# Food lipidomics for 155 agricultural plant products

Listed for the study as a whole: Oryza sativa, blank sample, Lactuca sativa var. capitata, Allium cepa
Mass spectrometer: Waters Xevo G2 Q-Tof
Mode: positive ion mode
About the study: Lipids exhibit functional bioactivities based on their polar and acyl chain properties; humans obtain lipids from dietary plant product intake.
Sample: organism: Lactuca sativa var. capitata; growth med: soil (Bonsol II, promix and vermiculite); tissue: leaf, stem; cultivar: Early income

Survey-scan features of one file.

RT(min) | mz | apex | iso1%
2.97 | 844.570 | 3.2e2 | -
2.97 | 819.574 | 3.1e2 | -
2.98 | 811.495 | 6.7e2 | -
2.98 | 381.356 | 5.0e2 | -
2.98 | 628.464 | 4.2e2 | -
2.99 | 1009.642 | 1.1e3 | -
2.99 | 780.526 | 1.1e3 | -
2.99 | 190.955 | 1.0e3 | -
2.99 | 860.567 | 7.3e2 | 55
2.99 | 714.491 | 6.5e2 | -
2.99 | 838.552 | 4.4e2 | -
3.00 | 779.511 | 1.4e3 | -
3.00 | 1010.658 | 6.0e2 | -
3.00 | 793.557 | 4.9e2 | -
3.00 | 849.532 | 4.2e2 | -
3.00 | 794.530 | 1.1e3 | -
3.00 | 629.456 | 4.5e2 | -
3.01 | 352.260 | 4.1e2 | -
3.02 | 441.796 | 1.4e3 | -
3.03 | 690.505 | 5.5e2 | -
3.05 | 441.792 | 1.3e3 | -
3.05 | 822.544 | 1.2e3 | -
3.05 | 435.819 | 1.2e3 | -
3.05 | 350.264 | 1.1e3 | -
3.05 | 221.156 | 7.0e2 | -
3.05 | 280.168 | 3.9e2 | -
3.08 | 824.577 | 1.6e3 | -
3.08 | 351.772 | 1.5e3 | -
3.08 | 184.073 | 1.2e3 | -
3.08 | 343.275 | 1.0e3 | -
3.08 | 812.557 | 6.0e2 | -
3.08 | 770.537 | 4.1e2 | -
3.08 | 549.410 | 3.8e2 | -
3.11 | 181.123 | 1.4e3 | -
3.11 | 450.357 | 1.2e3 | -
3.11 | 799.568 | 8.6e2 | -
3.11 | 413.269 | 7.8e2 | -
3.11 | 251.129 | 7.0e2 | -
3.11 | 846.570 | 4.6e2 | -
3.14 | 1054.677 | 1.5e3 | -
3.14 | 796.550 | 1.5e3 | 50
3.14 | 822.565 | 1.4e3 | -
3.14 | 449.343 | 1.1e3 | -
3.14 | 987.677 | 8.3e2 | -
3.14 | 613.484 | 7.3e2 | -
3.14 | 149.933 | 6.9e2 | -
3.14 | 788.554 | 6.4e2 | -
3.14 | 412.290 | 5.8e2 | -
3.14 | 261.149 | 4.9e2 | -
3.16 | 798.570 | 9.8e2 | -
3.16 | 815.545 | 7.9e2 | -
3.16 | 333.758 | 6.8e2 | -
3.16 | 792.527 | 4.8e2 | -
3.16 | 715.501 | 3.4e2 | -
3.19 | 565.407 | 1.4e3 | -
3.19 | 333.262 | 1.2e3 | -
3.19 | 582.407 | 1.2e3 | -
3.19 | 181.121 | 9.0e2 | -
3.19 | 758.547 | 4.1e2 | -
3.19 | 629.472 | 3.4e2 | -
3.22 | 842.561 | 1.2e3 | -
3.22 | 142.027 | 9.3e2 | -
3.22 | 865.608 | 9.2e2 | -
3.22 | 566.418 | 9.0e2 | -
3.22 | 818.544 | 8.5e2 | -
3.22 | 422.284 | 8.2e2 | -
3.22 | 756.545 | 7.1e2 | -
3.22 | 190.958 | 6.2e2 | -
3.22 | 948.623 | 5.9e2 | -
3.22 | 421.274 | 4.9e2 | -
3.25 | 434.797 | 6.6e2 | -
3.25 | 149.930 | 6.5e2 | -
3.25 | 844.504 | 5.6e2 | -
3.25 | 804.533 | 5.0e2 | -
3.25 | 429.798 | 5.0e2 | -
3.27 | 443.808 | 7.0e2 | -
3.27 | 170.125 | 5.1e2 | -
3.29 | 986.658 | 1.4e3 | -
3.29 | 774.568 | 1.2e3 | 52
3.29 | 170.129 | 5.6e2 | -
3.29 | 414.793 | 4.6e2 | 61
3.29 | 432.791 | 3.8e2 | -
3.29 | 615.501 | 3.7e2 | -
3.29 | 1010.639 | 3.2e2 | -
3.30 | 323.329 | 5.6e2 | -
3.30 | 597.415 | 1.2e3 | 32
3.30 | 583.406 | 1.1e3 | -
3.30 | 816.562 | 1.1e3 | -
3.30 | 817.546 | 6.0e2 | -
3.30 | 829.607 | 5.8e2 | -
3.30 | 393.284 | 4.5e2 | -
3.32 | 828.583 | 9.4e2 | 65
3.32 | 690.510 | 8.1e2 | -
3.32 | 767.493 | 6.1e2 | -
3.32 | 849.533 | 3.9e2 | -
3.32 | 876.603 | 3.4e2 | -
3.34 | 841.554 | 1.2e3 | -
3.36 | 405.285 | 1.4e3 | -
3.36 | 596.469 | 1.4e3 | -
3.36 | 772.532 | 9.8e2 | -
3.36 | 565.395 | 6.6e2 | -
3.36 | 776.557 | 6.3e2 | -
3.39 | 798.574 | 1.6e3 | -
3.39 | 188.959 | 7.3e2 | -
3.39 | 712.496 | 6.6e2 | -
3.39 | 566.392 | 4.6e2 | -
3.39 | 691.516 | 4.6e2 | -
3.39 | 279.163 | 4.2e2 | -
3.39 | 800.573 | 4.1e2 | -
3.43 | 969.563 | 1.4e3 | -
3.43 | 190.962 | 4.6e2 | -
3.47 | 411.305 | 1.5e3 | -
3.47 | 241.196 | 6.3e2 | -
3.47 | 189.164 | 5.9e2 | -
3.47 | 170.130 | 4.0e2 | -
3.50 | 413.324 | 1.4e3 | -
3.50 | 267.211 | 8.6e2 | -
3.50 | 337.267 | 7.6e2 | -
3.50 | 847.605 | 4.8e2 | -
3.50 | 147.118 | 4.7e2 | -
3.54 | 765.519 | 1.5e3 | -
3.54 | 601.436 | 7.2e2 | -
3.54 | 774.555 | 6.6e2 | -
3.57 | 701.512 | 6.2e2 | -
3.61 | 807.518 | 3.5e2 | -
3.64 | 719.482 | 1.4e3 | -
3.68 | 715.508 | 5.9e2 | -
3.72 | 1462.988 | 1.2e3 | -
3.72 | 424.790 | 6.5e2 | -
3.75 | 1502.032 | 1.6e3 | -
3.75 | 1464.011 | 8.4e2 | -
3.82 | 1487.062 | 1.3e3 | -
3.82 | 781.426 | 1.3e3 | -
3.82 | 849.595 | 4.9e2 | -
3.86 | 1501.051 | 1.5e3 | -
3.90 | 743.560 | 1.3e3 | -
3.93 | 757.411 | 1.5e3 | -
3.93 | 1536.067 | 1.4e3 | -
3.97 | 1563.113 | 1.4e3 | -
4.01 | 757.663 | 5.0e2 | -
4.01 | 1509.077 | 4.7e2 | -
4.04 | 1374.979 | 1.2e3 | -
4.08 | 850.598 | 1.4e3 | -
4.08 | 1457.048 | 1.3e3 | -
4.08 | 1417.026 | 1.1e3 | -
4.11 | 903.546 | 1.4e3 | -
4.11 | 735.549 | 6.6e2 | -
4.15 | 1524.119 | 1.3e3 | -
4.15 | 851.587 | 8.4e2 | -
4.19 | 184.074 | 1.4e3 | -
4.19 | 680.519 | 1.3e3 | -
4.22 | 1505.130 | 3.8e2 | -
4.26 | 784.880 | 1.6e3 | -
4.26 | 708.542 | 1.4e3 | -
4.26 | 1458.100 | 6.6e2 | -
4.29 | 784.333 | 4.8e2 | -
4.33 | 778.561 | 4.5e2 | -
4.37 | 792.564 | 5.0e2 | -
4.37 | 169.137 | 3.2e2 | -
4.40 | 903.547 | 1.6e3 | -
4.40 | 188.956 | 7.5e2 | -
4.40 | 190.958 | 6.9e2 | -
4.40 | 741.524 | 6.5e2 | -
4.40 | 921.574 | 5.3e2 | -
4.43 | 907.669 | 1.6e3 | 92
4.43 | 606.509 | 1.1e3 | -
4.47 | 887.520 | 1.2e3 | -
4.47 | 340.294 | 6.6e2 | -
4.50 | 868.638 | 9.8e2 | -
4.50 | 952.533 | 9.3e2 | -
4.50 | 553.436 | 8.0e2 | -
4.50 | 905.592 | 8.0e2 | -
4.50 | 760.378 | 7.6e2 | -
4.50 | 760.767 | 4.5e2 | -
4.50 | 601.423 | 4.4e2 | -
4.53 | 885.548 | 1.2e3 | -
4.53 | 965.579 | 8.0e2 | -
4.53 | 761.397 | 4.0e2 | -
4.57 | 457.840 | 6.6e2 | 56
4.57 | 760.352 | 3.2e2 | -
4.61 | 704.512 | 4.3e2 | -
4.63 | 808.590 | 1.2e3 | -
4.63 | 818.637 | 7.5e2 | -
4.63 | 170.133 | 4.4e2 | -
4.63 | 787.406 | 3.5e2 | -
4.66 | 786.465 | 1.5e3 | -
4.66 | 578.524 | 4.6e2 | -
4.71 | 188.960 | 6.3e2 | -
4.71 | 907.735 | 3.4e2 | -
4.75 | 622.542 | 1.5e3 | -
4.75 | 691.515 | 4.1e2 | 54
4.75 | 567.427 | 3.5e2 | -
4.78 | 613.479 | 1.5e3 | -
4.78 | 650.575 | 1.1e3 | -
4.78 | 841.645 | 7.4e2 | -
4.82 | 844.674 | 1.1e3 | -
4.82 | 677.588 | 1.1e3 | -
4.82 | 149.023 | 9.7e2 | -
4.86 | 570.447 | 1.5e3 | -
4.86 | 188.957 | 9.9e2 | -
4.86 | 826.651 | 9.9e2 | -
4.86 | 746.561 | 5.1e2 | -
4.86 | 868.655 | 4.6e2 | -
4.86 | 995.612 | 3.8e2 | -
4.89 | 550.418 | 1.6e3 | -
4.89 | 601.524 | 9.5e2 | -
4.89 | 747.584 | 3.3e2 | -
4.93 | 391.286 | 1.0e3 | -
4.93 | 904.580 | 9.1e2 | -
4.93 | 147.932 | 8.9e2 | -
4.93 | 763.609 | 7.0e2 | -
4.93 | 951.585 | 6.9e2 | -
4.93 | 551.398 | 4.4e2 | -
4.95 | 896.684 | 1.2e3 | -
4.95 | 870.559 | 7.4e2 | -
4.95 | 950.572 | 6.3e2 | -
4.95 | 905.506 | 4.7e2 | -
4.95 | 914.514 | 4.0e2 | -
4.95 | 717.531 | 3.7e2 | -
4.97 | 950.621 | 6.2e2 | 36
4.97 | 906.502 | 5.4e2 | -
4.97 | 660.563 | 5.4e2 | -
4.97 | 913.530 | 4.3e2 | -
4.97 | 997.635 | 3.2e2 | -
4.99 | 429.378 | 1.5e3 | -
4.99 | 778.528 | 4.7e2 | -
4.99 | 998.718 | 4.2e2 | -
4.99 | 171.148 | 4.1e2 | -
4.99 | 936.748 | 3.7e2 | -
5.01 | 170.129 | 5.7e2 | -
5.03 | 810.593 | 1.4e3 | -
5.03 | 852.657 | 8.8e2 | -
5.03 | 912.557 | 7.1e2 | -
5.03 | 668.595 | 6.3e2 | -
5.07 | 653.587 | 1.5e3 | -
5.07 | 714.507 | 1.1e3 | 41
5.07 | 798.603 | 1.0e3 | -
5.07 | 888.575 | 8.0e2 | -
5.07 | 680.588 | 7.5e2 | -
5.07 | 701.415 | 5.6e2 | -
5.07 | 816.584 | 4.9e2 | -
5.10 | 617.494 | 4.6e2 | -
5.10 | 597.475 | 4.2e2 | -
5.12 | 926.520 | 8.1e2 | -
5.12 | 688.491 | 4.4e2 | -
5.12 | 279.158 | 3.6e2 | -
5.15 | 569.441 | 1.3e3 | -
5.15 | 712.494 | 9.6e2 | 51
5.15 | 840.652 | 8.5e2 | -
5.23 | 1463.987 | 9.0e2 | -
5.23 | 893.208 | 6.3e2 | -
5.23 | 896.354 | 5.9e2 | -
5.23 | 896.879 | 5.8e2 | -
5.23 | 616.244 | 3.9e2 | -
5.23 | 893.117 | 3.5e2 | -
5.24 | 895.705 | 1.1e3 | -
5.24 | 680.625 | 1.0e3 | -
5.24 | 569.418 | 5.1e2 | -
5.27 | 870.672 | 9.2e2 | -
5.29 | 981.527 | 4.7e2 | -
5.29 | 789.652 | 3.6e2 | -
5.32 | 789.611 | 1.4e3 | 50
5.32 | 812.619 | 1.4e3 | -
5.32 | 586.537 | 1.1e3 | -
5.32 | 781.565 | 9.2e2 | -
5.32 | 815.620 | 8.3e2 | -
5.32 | 147.930 | 6.2e2 | -
5.32 | 568.440 | 4.4e2 | -
5.35 | 690.515 | 9.7e2 | -
5.35 | 597.425 | 7.4e2 | -
5.35 | 598.487 | 5.4e2 | -
5.38 | 783.574 | 1.5e3 | -
5.38 | 845.599 | 1.4e3 | -
5.38 | 756.555 | 1.3e3 | -
5.38 | 391.280 | 1.2e3 | -
5.38 | 761.586 | 1.1e3 | -
5.38 | 815.657 | 1.0e3 | -
5.38 | 787.612 | 9.2e2 | -
5.38 | 430.374 | 8.4e2 | -
5.38 | 580.538 | 4.4e2 | -
5.41 | 785.652 | 1.5e3 | -
5.41 | 169.133 | 5.2e2 | -
5.44 | 664.623 | 1.6e3 | -
5.44 | 786.667 | 1.3e3 | -
5.44 | 569.440 | 8.8e2 | -
5.44 | 149.023 | 7.8e2 | -
5.44 | 766.625 | 7.0e2 | -
5.44 | 870.622 | 5.4e2 | -
5.44 | 695.449 | 4.3e2 | -
5.44 | 567.421 | 3.7e2 | -
5.44 | 460.364 | 3.1e2 | -
5.47 | 976.734 | 9.5e2 | -
5.47 | 844.575 | 6.9e2 | -
5.47 | 597.420 | 6.9e2 | -
5.47 | 713.501 | 4.3e2 | -
5.50 | 785.582 | 1.2e3 | -
5.50 | 992.614 | 5.0e2 | -
5.50 | 697.655 | 3.8e2 | -
5.53 | 622.561 | 3.0e2 | -
5.56 | 664.586 | 1.3e3 | -
5.56 | 716.512 | 9.9e2 | -
5.56 | 568.427 | 8.5e2 | -
5.56 | 1024.745 | 8.4e2 | -
5.56 | 917.518 | 5.8e2 | -
5.56 | 378.331 | 5.4e2 | -
5.60 | 604.535 | 1.4e3 | -
5.60 | 909.511 | 5.2e2 | -
5.63 | 781.544 | 9.9e2 | -
5.63 | 568.415 | 8.1e2 | -
5.63 | 952.739 | 4.6e2 | -
5.65 | 991.617 | 1.2e3 | -
5.65 | 1193.841 | 4.5e2 | -
5.65 | 992.638 | 4.2e2 | -
5.65 | 715.523 | 4.2e2 | -
5.65 | 808.536 | 3.7e2 | -
5.65 | 1192.813 | 3.6e2 | -
5.67 | 714.499 | 1.3e3 | -
5.67 | 395.363 | 9.0e2 | -
5.67 | 425.293 | 8.2e2 | -
5.67 | 815.741 | 7.6e2 | -
5.67 | 945.575 | 6.4e2 | -
5.67 | 770.636 | 6.3e2 | -
5.67 | 859.630 | 5.0e2 | -
5.67 | 688.499 | 4.8e2 | -
5.67 | 792.565 | 4.7e2 | -
5.67 | 1541.277 | 3.2e2 | -
5.69 | 1003.776 | 8.2e2 | -
5.69 | 945.536 | 4.2e2 | -
5.69 | 773.699 | 3.4e2 | -
5.71 | 1072.777 | 1.5e3 | 51
5.71 | 799.615 | 8.1e2 | -
5.71 | 805.677 | 8.1e2 | -
5.71 | 992.595 | 7.2e2 | -
5.71 | 907.525 | 6.5e2 | -
5.71 | 1073.818 | 5.8e2 | -
5.71 | 900.725 | 4.7e2 | -
5.71 | 980.758 | 4.2e2 | -
5.71 | 392.282 | 3.8e2 | -
5.71 | 613.491 | 3.3e2 | -
5.74 | 711.669 | 1.6e3 | -
5.74 | 575.500 | 1.4e3 | -
5.74 | 190.959 | 1.1e3 | -
5.74 | 1004.768 | 1.0e3 | 62
5.74 | 867.644 | 8.7e2 | -
5.74 | 845.600 | 6.3e2 | -
5.74 | 885.545 | 5.8e2 | -
5.74 | 881.732 | 5.4e2 | -
5.74 | 917.561 | 3.0e2 | -
5.77 | 687.623 | 1.2e3 | 69
5.77 | 149.932 | 9.1e2 | -
5.77 | 170.131 | 7.8e2 | -
5.77 | 818.642 | 5.9e2 | -
5.77 | 892.539 | 5.2e2 | -
5.77 | 1001.735 | 5.0e2 | -
5.77 | 896.731 | 3.3e2 | -
5.80 | 756.550 | 1.3e3 | 41
5.80 | 1000.752 | 5.8e2 | -
5.80 | 773.663 | 4.5e2 | -
5.83 | 896.671 | 1.1e3 | -
5.83 | 895.554 | 1.0e3 | -
5.83 | 448.837 | 7.5e2 | -
5.83 | 378.326 | 5.4e2 | -
5.86 | 147.933 | 1.0e3 | -
5.86 | 813.651 | 4.6e2 | -
5.86 | 167.035 | 3.9e2 | -
5.86 | 871.740 | 3.5e2 | -
5.89 | 901.547 | 6.5e2 | -
5.93 | 783.562 | 1.1e3 | -
5.93 | 808.549 | 6.3e2 | -
5.93 | 850.588 | 4.7e2 | 67
5.93 | 169.132 | 3.9e2 | -
5.93 | 806.541 | 3.7e2 | -
5.97 | 861.655 | 1.4e3 | -
6.00 | 792.550 | 5.0e2 | -
6.00 | 449.337 | 4.5e2 | -
6.00 | 898.674 | 3.2e2 | -
6.03 | 402.291 | 8.4e2 | -
6.03 | 996.755 | 7.0e2 | -
6.03 | 963.610 | 6.9e2 | -
6.03 | 149.027 | 4.2e2 | -
6.03 | 203.182 | 3.9e2 | -
6.03 | 1035.774 | 3.3e2 | -
6.07 | 873.393 | 8.8e2 | -
6.09 | 363.271 | 8.0e2 | -
6.09 | 871.226 | 7.0e2 | -
6.09 | 409.385 | 6.2e2 | -
6.12 | 698.661 | 1.6e3 | -
6.12 | 1028.774 | 9.0e2 | 56
6.12 | 713.489 | 7.4e2 | -
6.12 | 571.449 | 5.9e2 | -
6.12 | 872.310 | 5.2e2 | -
6.15 | 797.661 | 1.2e3 | -
6.15 | 508.482 | 7.4e2 | -
6.15 | 837.658 | 6.6e2 | -
6.15 | 787.591 | 5.7e2 | -
6.15 | 816.670 | 5.2e2 | -
6.15 | 838.678 | 4.7e2 | -
6.19 | 760.581 | 1.2e3 | 31
6.19 | 1024.809 | 1.2e3 | -
6.19 | 868.689 | 1.1e3 | -
